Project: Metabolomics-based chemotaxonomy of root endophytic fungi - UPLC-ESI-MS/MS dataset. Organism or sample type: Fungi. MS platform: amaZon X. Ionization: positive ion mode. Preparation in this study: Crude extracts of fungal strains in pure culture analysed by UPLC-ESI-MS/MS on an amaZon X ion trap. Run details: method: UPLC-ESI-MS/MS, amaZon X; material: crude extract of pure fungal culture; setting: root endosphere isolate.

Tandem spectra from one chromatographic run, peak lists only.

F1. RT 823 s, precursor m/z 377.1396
335.1944 7
308.2318 5
307.1744 16
297.2273 11
295.1741 6
294.2005 19
293.2141 100
283.2339 22
279.1420 5
269.2759 8
265.1697 5
253.1812 16
252.1696 8
251.1455 27
249.0906 5
237.1941 7
227.1969 7
225.1466 7
213.1480 10
211.1402 5
209.1275 7
199.1489 4
197.1380 7
195.0985 8
185.1276 6
183.1596 11
157.1793 5
155.0692 8

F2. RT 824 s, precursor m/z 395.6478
378.3179 11
377.3087 100
376.3148 14
337.1605 8
335.2500 13
325.2162 22
312.2832 9
311.2064 79
310.1572 6
307.1957 17
297.1959 7
293.2136 34
280.3034 6
271.1879 13
270.1590 7
269.1945 39
253.1896 6
251.1447 23
241.1668 5
237.1048 6
231.0976 7
227.1389 8
215.1622 5
213.1871 6
211.1245 6
201.1009 6
199.1571 8
175.0851 5

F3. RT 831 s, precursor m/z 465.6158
448.2173 4
447.3652 6
446.4300 5
436.3968 3
435.2650 4
424.4336 3
420.3773 3
419.3970 4
402.2096 4
392.2135 4
383.2121 4
380.3657 4
368.1931 5
354.1913 3
354.0986 14
353.2199 100
352.2547 10
351.8948 4
351.6899 3
351.2049 36
348.1552 3
340.1157 3
327.2402 3
321.2721 3
312.3032 4
305.0219 4
293.0228 4
239.0822 6

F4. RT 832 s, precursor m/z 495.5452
478.2903 20
477.1598 12
476.4718 13
476.2582 13
468.3969 10
465.3199 12
464.5143 12
462.3966 23
454.1519 11
451.1520 33
449.2268 10
436.2772 15
435.1879 100
434.5205 12
432.1890 10
411.1090 12
407.1720 15
394.3331 26
393.2679 35
381.2390 12
355.2786 28
309.2207 28
308.2225 20
307.2230 60
194.9292 24
181.0734 16
167.1980 14
151.0508 39

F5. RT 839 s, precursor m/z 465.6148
463.2975 9
449.2035 11
448.2409 17
447.3566 14
446.4025 21
445.3195 10
434.4076 10
424.1593 7
420.2600 8
419.2800 9
418.9754 7
407.2036 7
406.3492 10
405.3268 7
355.2686 11
354.1794 22
353.2340 100
352.1745 7
351.1995 19
339.1009 7
337.1507 9
319.2378 8
280.0654 8
277.1203 11
239.1404 25
183.0985 7
181.0646 7
163.0130 9

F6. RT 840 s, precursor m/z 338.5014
322.3226 22
321.2518 100
304.3249 23
303.3031 79
283.3293 3
282.2183 5
268.2538 4
254.2921 4
252.2288 3
240.1995 6
237.2319 4
233.2851 3
226.2523 5
219.1771 6
212.2168 3
207.1586 3
205.1924 5
198.2548 4
193.1617 4
191.2031 5
181.1641 5
177.1572 9
163.2112 7
153.1992 5
149.1104 14
135.1355 8
123.1387 3
121.1355 7

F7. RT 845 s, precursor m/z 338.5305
322.4022 8
322.2276 12
321.2971 100
320.2739 5
320.0370 6
319.1996 7
304.3029 12
303.2486 69
268.2063 12
254.1748 5
245.1467 4
237.1712 9
233.1173 8
225.2408 6
219.2060 5
205.2407 4
193.1302 10
191.0525 6
184.2111 6
177.1352 7
163.1806 15
149.0986 8
137.1665 7
136.9899 9
135.1618 18
123.1375 12
120.8968 5
114.1155 5

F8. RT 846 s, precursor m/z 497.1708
480.3217 18
479.2797 24
452.2453 10
449.3164 14
436.3116 11
435.9754 7
435.2536 22
433.2408 10
404.3407 11
399.1329 7
393.2927 19
391.2282 10
384.2312 7
383.3133 14
381.3583 18
338.2349 8
335.0959 9
308.2697 8
289.3025 7
283.1270 18
279.2890 9
248.9965 11
239.0863 10
225.1042 20
195.0379 24
180.9927 14
152.0480 11
151.0698 100

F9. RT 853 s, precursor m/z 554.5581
552.4265 6
550.4779 7
537.4507 7
536.4524 12
535.3850 14
509.3714 4
508.3294 4
483.2496 6
480.3195 9
479.3859 8
465.2940 4
421.2932 7
399.2741 5
371.2008 4
340.1877 6
339.1497 13
329.1996 4
327.1127 7
304.2004 4
301.2913 5
300.3130 21
299.3707 19
298.3066 100
296.2709 6
285.2380 5
283.1843 6
282.3027 5
270.2669 4

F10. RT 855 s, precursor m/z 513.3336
511.4214 100
497.2457 23
496.4112 47
495.3327 38
494.2613 40
493.3620 26
481.2924 22
466.2042 27
457.3055 34
455.3240 21
454.2334 32
453.3511 17
439.1791 17
437.3195 17
429.4253 16
427.2974 19
410.3807 21
400.3584 38
399.2844 22
390.3205 23
386.1465 27
385.2279 21
369.2654 24
327.1306 46
312.3286 19
311.3034 19
283.1702 16
256.2619 41

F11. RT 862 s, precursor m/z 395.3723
378.2709 33
377.2859 79
337.3271 9
335.2903 5
325.2319 18
312.2371 21
311.2108 100
308.2311 5
307.2005 21
299.1976 5
297.2249 6
294.2206 6
293.2033 36
283.2585 4
271.2108 13
270.2613 5
269.2085 38
265.2219 5
253.1984 13
252.2104 5
251.1884 33
241.1561 8
237.1606 5
227.1424 5
215.1363 8
211.1734 6
199.1221 5
197.1346 5

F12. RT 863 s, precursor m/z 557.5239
555.3931 100
553.4457 8
540.3962 10
539.3502 9
538.4847 13
537.3764 7
527.3501 8
510.3867 5
499.3855 19
483.4237 5
471.3407 7
445.3272 5
432.2269 6
431.2827 20
429.3298 5
397.1009 8
396.8081 5
377.3545 10
372.2516 13
371.2108 11
355.3043 6
352.2981 6
308.3027 5
300.3221 10
299.3586 7
298.3134 8
265.2761 5
219.0395 7

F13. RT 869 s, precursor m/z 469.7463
467.4290 3
452.2742 3
451.2497 15
450.2103 3
436.2404 4
425.4674 6
423.3714 6
406.9192 10
393.3345 5
376.2401 3
375.3001 4
366.9589 4
360.0847 4
359.0881 6
358.2818 93
337.1470 4
326.2718 9
324.2094 3
313.3638 3
288.3047 5
285.1467 4
283.2149 4
271.2701 29
270.2172 100
240.1432 7
226.1158 9
216.0559 7
149.1123 3

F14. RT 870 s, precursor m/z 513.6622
511.3175 100
497.4004 11
496.4525 22
496.2251 12
493.7409 17
484.8345 15
483.2095 14
455.2509 25
452.3968 13
442.2408 11
439.1260 22
404.2406 18
372.1119 24
371.0491 19
360.1468 34
356.9911 31
351.1158 17
343.3297 11
327.2734 12
323.3404 10
323.1467 12
272.0847 11
265.3284 16
261.1472 12
257.1781 17
233.2589 14
231.0893 14
229.0843 13

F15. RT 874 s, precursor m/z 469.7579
453.3429 43
452.3160 51
451.4689 32
451.0585 15
435.1989 13
434.2410 15
433.2717 15
428.3446 14
427.3159 14
426.3025 35
422.3388 12
405.7092 12
397.3721 27
395.9908 15
391.2379 18
375.2324 16
359.2839 79
358.2299 100
351.3225 24
327.3308 12
322.8593 13
288.2406 20
283.0260 17
277.1157 13
270.1936 84
268.1785 13
256.1415 17
212.0531 13

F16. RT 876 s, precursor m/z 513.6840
511.4019 35
497.2599 57
496.2208 56
495.3159 95
494.3004 39
481.2198 23
477.3885 25
476.4823 32
472.1848 38
471.2156 100
469.3605 44
468.3270 28
467.4070 48
453.3593 37
450.3265 34
421.1156 37
402.3326 24
401.1925 25
398.2296 63
391.2871 27
372.0477 29
371.1565 24
357.2094 23
327.1443 95
315.1875 57
276.1086 32
256.2285 35
230.1217 24

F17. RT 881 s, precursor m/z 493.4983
477.3532 10
476.4633 11
475.4022 5
475.2553 20
474.2930 6
473.4286 5
467.4604 6
449.2222 30
448.9131 6
448.4044 45
447.3737 100
435.1864 5
433.3149 7
431.3943 6
429.3657 5
420.3076 6
418.2697 7
393.3315 8
381.2769 45
380.8972 8
379.2521 21
377.2895 7
327.0854 7
273.1489 6
270.2553 9
268.1500 5
267.1567 5
248.2239 5

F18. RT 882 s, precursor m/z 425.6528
409.2871 39
408.3863 41
407.3044 100
406.7490 14
406.1613 36
396.4629 16
391.2975 14
389.3490 18
381.2582 17
378.8349 13
367.3023 21
365.2857 16
339.1967 22
326.3342 13
323.2257 18
315.1270 26
312.3117 54
301.1248 31
298.2102 17
284.3416 58
270.2922 23
267.1431 33
251.0780 21
199.1081 17
188.1466 15
184.2099 16
157.0986 14
124.0490 13

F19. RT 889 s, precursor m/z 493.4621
476.3850 16
474.3097 15
473.8431 17
454.1159 9
449.0761 9
448.2541 22
447.2842 79
433.3529 10
424.3732 9
414.2405 7
408.1470 8
406.2660 9
382.2607 33
381.2719 100
380.8677 8
380.3486 9
380.1033 9
379.2416 54
377.3771 13
373.1711 9
342.1470 11
329.1645 21
319.3656 7
318.2670 17
304.8349 13
297.3029 11
239.1483 12
226.1782 11

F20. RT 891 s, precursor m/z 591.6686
589.3645 93
587.3822 21
575.4190 19
574.4207 74
573.3270 81
572.4033 100
571.3692 27
557.3264 17
545.2319 17
532.3895 16
530.3841 23
505.3572 16
481.3699 21
478.3461 19
477.3596 16
463.3031 16
461.3505 19
452.3387 24
445.2508 13
435.2286 14
395.2468 29
342.3388 39
337.2437 40
336.2668 96
335.2120 22
324.2518 25
310.3214 14
264.1714 28

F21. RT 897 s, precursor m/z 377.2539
335.2664 6
321.2874 4
308.2247 9
307.2080 15
297.1997 10
295.1927 4
294.1880 26
293.1804 100
283.1746 17
279.1665 7
269.2017 5
254.1413 5
253.1517 20
252.2016 7
251.1550 41
250.1535 10
249.1677 13
237.1976 13
227.1570 9
225.1577 5
223.1309 11
213.1589 9
199.1416 5
197.1518 9
195.1086 4
183.1955 6
157.0651 7
155.1187 5

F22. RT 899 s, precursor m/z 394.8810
378.3291 23
377.2955 97
375.3008 12
335.1975 7
325.2479 15
323.2449 24
322.2437 9
312.1874 18
311.1910 100
307.2402 23
293.2475 46
283.2262 9
271.1824 9
269.1821 45
268.1754 15
267.2041 12
253.2109 13
252.1684 8
251.1846 36
249.1911 7
227.1432 8
213.1525 15
199.1821 12
185.1596 7
174.1381 9
173.1122 58
171.1113 10
134.1389 52

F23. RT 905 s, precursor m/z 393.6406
375.2766 5
336.2338 5
335.2256 12
323.2505 3
309.1578 7
297.2876 3
291.1807 3
283.2433 8
270.1919 3
269.1537 43
268.1668 100
267.1809 24
265.1728 6
255.1978 4
253.1383 3
251.1973 6
249.1510 3
241.2019 4
225.1726 3
223.2009 4
213.1678 3
211.1237 8
209.0972 3
199.1025 9
197.1210 3
195.1175 3
183.1989 3
171.1109 4

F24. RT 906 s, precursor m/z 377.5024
311.2267 6
307.2602 19
297.2234 14
294.1859 12
293.2072 100
284.2336 5
283.2670 14
280.1931 4
279.2049 7
269.2972 5
265.1033 4
253.1761 18
252.2167 11
251.1731 37
241.1704 5
237.1489 7
227.1982 5
225.1049 6
223.1164 4
213.1521 8
211.1980 5
209.1192 3
197.1213 4
187.1648 5
185.1032 7
183.1255 8
157.1021 9
155.1367 6

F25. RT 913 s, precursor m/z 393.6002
375.3003 6
336.2704 3
335.2339 20
323.1605 2
311.2740 3
310.2802 2
309.2543 5
291.1751 3
283.2289 5
270.1479 9
269.1651 35
268.1552 100
267.1810 27
265.1573 3
253.1337 3
251.1806 8
249.1717 4
241.0988 3
239.1699 2
235.1434 2
227.1805 2
225.1553 4
224.1268 2
223.1955 3
215.0596 2
211.0982 6
199.1213 10
173.0926 2

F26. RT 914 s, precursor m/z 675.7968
657.3369 12
656.2606 13
639.3656 12
591.1851 17
565.2588 12
564.3165 18
563.2244 32
552.2483 15
550.2642 25
549.2252 46
542.2844 36
541.3702 100
532.4594 12
517.1796 13
497.2433 16
495.1155 12
481.2660 16
463.2658 37
422.1169 15
420.0517 12
419.1951 78
351.0580 27
350.1241 12
339.1616 13
337.1103 30
336.0591 50
263.9303 20
229.0761 12

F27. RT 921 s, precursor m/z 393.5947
377.2239 3
375.2430 6
337.2608 7
336.2256 4
335.2793 14
323.1802 6
311.2081 4
310.1998 3
309.2345 6
291.1741 4
283.2249 6
270.1783 6
269.1753 38
268.1459 100
267.1781 19
265.2119 4
253.1758 4
251.1669 10
227.1801 4
225.1442 3
223.1212 3
213.1225 6
211.1688 9
199.1725 7
187.1450 3
183.1087 2
171.1228 4
145.1439 2

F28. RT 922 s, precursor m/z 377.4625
321.2431 6
309.2608 6
307.2046 25
298.2735 6
297.2201 11
295.2674 7
294.2058 25
293.2369 100
283.2329 13
279.1079 8
269.1805 10
265.2157 6
254.1607 5
253.1698 30
252.1997 15
251.1705 42
237.1071 12
227.1791 7
225.1525 12
223.1682 9
213.2012 9
211.1858 7
209.1493 11
197.1242 10
185.1874 7
183.1609 10
171.0935 5
157.0719 8

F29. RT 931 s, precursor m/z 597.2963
595.4380 100
580.4268 8
579.4528 13
578.3795 6
564.2347 7
553.2707 6
552.4580 5
551.4094 9
539.3888 9
538.3619 18
535.2982 6
531.1473 5
508.3297 5
499.5772 8
497.2437 9
484.4828 11
467.3032 4
456.2110 8
450.3547 10
427.3957 4
345.2235 7
343.2005 9
337.3656 5
331.3342 4
327.2591 6
319.1411 6
318.1871 5
317.2135 30

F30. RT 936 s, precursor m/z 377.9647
323.2196 10
309.2463 28
307.2050 24
297.2351 20
295.2156 25
294.1454 15
293.2012 100
283.2287 15
265.1237 10
255.2038 10
253.1888 75
252.1529 16
251.1336 41
239.1919 11
237.1877 15
227.1899 19
213.1389 15
211.1292 12
199.2049 10
197.1330 18
185.1431 10
183.0973 17
171.1460 34
159.1255 24
157.1159 27
155.1096 14
145.1189 10
143.1100 12

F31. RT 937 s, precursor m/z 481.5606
453.2403 6
357.1712 2
356.1794 16
355.1888 100
326.1467 3
325.1772 21

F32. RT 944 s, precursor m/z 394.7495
378.3091 5
377.2799 39
375.2966 11
335.2720 21
323.2090 5
312.2373 6
311.2058 36
309.1799 6
307.2543 11
297.2075 7
294.1306 6
293.1849 10
283.1279 5
271.1834 5
270.1484 7
269.1580 60
268.1694 100
267.1672 31
253.1031 6
251.1288 16
249.1625 5
241.2110 8
229.2622 7
227.1490 7
225.1976 6
215.1120 5
211.1544 6
199.1130 11

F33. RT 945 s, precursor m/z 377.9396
321.1971 6
307.1693 15
297.2450 12
295.2321 7
294.1898 15
293.1953 100
284.2082 7
283.1342 15
280.1471 7
279.1614 7
253.1485 30
252.1597 11
251.1990 31
250.1503 12
239.1922 7
223.0737 8
213.1476 6
212.0688 8
211.0926 7
210.0810 6
209.1120 7
199.0492 8
198.0222 7
197.1459 14
183.1303 14
171.1091 22
159.1848 12
157.0876 10

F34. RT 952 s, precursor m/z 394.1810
377.2585 38
375.3279 8
336.2822 5
335.2849 20
325.2294 7
311.2260 45
309.1796 5
307.1813 8
297.1854 8
293.2040 24
291.2024 8
283.1876 5
279.1271 4
271.1666 6
270.1941 12
269.1749 58
268.1699 100
267.1266 22
253.1700 6
251.1280 25
241.0879 6
237.2845 5
227.2321 7
225.1440 6
213.0645 7
211.1245 6
199.0759 13
197.1487 5

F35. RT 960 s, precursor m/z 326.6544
314.2093 4
186.2260 100

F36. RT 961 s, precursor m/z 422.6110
377.2087 7
364.2394 3
351.2702 9
350.2006 4
338.2460 9
337.2319 31
336.2597 100
324.2315 3
323.1454 3
322.2833 7
306.1307 2
296.2276 12
294.1371 2
274.2643 4
261.2067 3
260.2511 10
251.1114 3
196.0880 6
195.0819 12
194.0597 5
182.0798 3
180.1069 3
170.1743 2
148.1058 11
135.0632 5
134.1338 32

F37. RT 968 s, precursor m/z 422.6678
392.3403 2
378.2018 3
377.2728 3
365.2568 3
364.2378 3
351.2605 7
350.2975 6
338.2477 10
337.2672 59
336.2420 100
335.2861 3
323.2399 5
322.2435 12
297.1779 3
296.2292 25
274.3182 6
260.2045 6
196.0983 6
195.0792 9
194.1321 2
181.0427 2
177.0267 2
170.1404 4
162.1182 3
154.0844 2
148.1319 13
135.1353 10
134.1117 72

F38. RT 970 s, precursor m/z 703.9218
701.4775 2
699.9642 3
699.4940 5
698.4634 4
697.4529 6
685.5161 4
684.3236 4
683.3918 15
683.1179 8
682.3777 14
681.2877 4
655.3046 4
578.2771 6
577.3144 34
571.3619 5
570.3305 30
569.3503 100
568.8480 3
478.3239 2
477.1743 5
420.1701 25
419.1844 75
368.0816 4
351.1815 6
350.1659 22
285.1351 7
263.1047 16
232.2364 5

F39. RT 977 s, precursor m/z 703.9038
702.0479 9
701.6785 14
684.9323 7
676.5181 7
579.2520 4
578.2651 19
577.2463 100
570.8983 4
570.2897 18
569.3449 34
561.9934 4
495.2941 4
478.1742 10
477.2971 20
477.0576 6
420.2237 9
419.1672 20
368.2597 14
351.1669 23
350.2127 86
349.1779 4
301.0223 4
297.3656 5
263.0525 11
250.0936 7
242.9593 4
233.1269 4
232.1069 16

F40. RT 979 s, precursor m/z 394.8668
378.3025 13
377.2709 86
375.3322 4
337.2472 6
335.2697 19
325.1793 21
312.1711 9
311.2300 100
307.1999 21
297.2164 5
293.2138 31
283.2582 7
271.1631 10
270.2353 8
269.1649 65
268.1328 27
267.1230 15
253.1852 9
251.1734 18
241.1794 9
237.1326 4
229.1414 5
227.1540 7
211.1822 10
201.1617 5
199.0846 8
197.1740 5
159.1678 6

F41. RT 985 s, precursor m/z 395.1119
377.2977 100
376.2773 13
375.3301 17
337.3544 11
336.2888 19
335.1214 19
311.1911 68
309.1597 14
307.1891 12
305.2234 8
294.2733 11
293.2308 25
283.1965 10
270.1696 11
269.2328 80
268.1657 90
267.0925 9
254.0310 8
251.2421 12
251.0554 7
227.0599 7
211.1142 17
201.1496 15
199.0946 15
197.2348 11
195.1628 8
171.1000 7
165.1716 7

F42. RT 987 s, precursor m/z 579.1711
577.4201 100
563.2094 2
562.5720 4
561.2573 6
560.5159 2
560.1324 3
559.4229 5
551.2494 3
536.2754 4
535.4768 11
520.2720 3
469.2294 2
468.2782 4
467.3177 7
449.1974 5
355.3343 3
351.2718 3
327.1525 10
310.3028 3
289.2208 4
288.2401 13
280.0532 2
263.2719 5
262.1827 2
254.2092 3
250.9592 4
227.0530 2
181.1469 2

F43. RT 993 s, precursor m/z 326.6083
265.2093 3
187.1775 11
186.1843 100
185.0534 2
184.2037 5

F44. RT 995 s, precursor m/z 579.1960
577.3956 100
563.4087 11
562.4534 11
561.4006 9
561.0544 9
560.4229 9
551.2064 9
549.2887 21
546.3161 9
536.3107 11
534.1669 10
533.2926 7
502.3917 7
465.2510 20
463.2990 7
449.3579 13
448.2719 7
423.3349 7
380.3033 7
377.1525 8
327.1899 10
321.1738 8
319.2369 8
288.1973 9
262.1834 8
229.0848 7
187.9594 7
185.1132 8

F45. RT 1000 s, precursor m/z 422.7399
364.4379 3
352.2753 3
351.2316 6
350.1905 8
338.2371 5
337.2683 27
336.2607 100
323.2069 3
322.2194 10
296.2416 4
162.0842 2
148.1306 15

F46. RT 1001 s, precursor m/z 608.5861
606.5770 40
606.3387 65
592.3306 100
591.1180 36
589.3455 21
583.3437 19
572.1780 23
564.3999 19
563.9597 22
562.4592 20
551.2722 18
547.5195 40
547.1628 78
526.3674 19
519.3596 98
464.3345 56
463.4193 25
429.3655 26
379.4302 19
355.0084 51
354.3653 27
339.1155 35
309.2720 18
303.0531 23
302.2112 39
284.9605 36
282.2406 26
268.8032 20

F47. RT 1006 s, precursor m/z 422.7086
405.4064 2
387.2424 2
377.2296 4
376.6841 2
364.2655 3
351.2333 8
350.2194 9
338.2797 5
337.2755 30
336.2679 100
323.2381 4
322.2234 9
297.1998 2
296.1746 14
295.1274 4
294.1659 2
195.0939 5
148.1366 13
134.0829 4

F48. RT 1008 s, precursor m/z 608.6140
591.4674 72
590.5386 35
589.4862 37
589.2260 34
571.5568 26
562.4878 32
561.5577 25
552.3971 20
551.3031 53
547.4435 28
547.2618 100
545.6191 29
521.4915 24
516.4620 21
508.2092 23
495.2274 31
466.4594 21
463.3059 28
435.2767 27
429.2739 45
422.3951 22
362.2187 21
355.0589 77
354.4274 49
353.0778 22
340.2042 23
317.2126 23
272.0180 33

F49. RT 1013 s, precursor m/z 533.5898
515.3141 14
514.1930 7
509.6794 4
502.4112 6
492.4281 6
488.3032 5
487.2172 13
486.8053 5
475.2122 6
474.2182 4
463.3167 5
447.4605 7
429.2238 5
423.3266 100
409.3822 6
407.2347 4
390.2705 5
349.0956 6
331.1472 4
328.9776 5
321.2407 5
298.1693 7
297.1896 29
290.2718 4
253.1046 12
226.2051 4
209.1732 5
157.0417 27

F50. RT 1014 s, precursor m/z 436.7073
419.3413 3
418.3596 2
393.2640 4
392.2380 2
391.3033 2
391.0703 4
378.2958 4
366.2594 3
365.2881 6
364.3481 5
352.2094 9
351.2939 33
350.3022 100
338.2711 6
337.2570 28
336.2432 44
323.2240 2
322.2729 7
311.1317 2
310.2780 8
296.2944 3
280.3004 2
239.1401 7
195.0552 7
148.1340 15
135.1414 4
134.1102 48

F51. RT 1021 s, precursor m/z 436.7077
419.3240 2
418.4886 4
409.1159 2
393.3224 2
391.1470 6
380.3656 2
366.1902 3
365.2466 8
364.2986 7
352.2291 3
351.2892 40
350.2645 100
338.3275 4
337.2713 34
336.2461 52
323.2298 6
322.2245 7
310.2367 5
296.1855 4
239.1753 6
195.0969 11
162.1430 4
148.1223 15
134.1055 20
133.0263 3
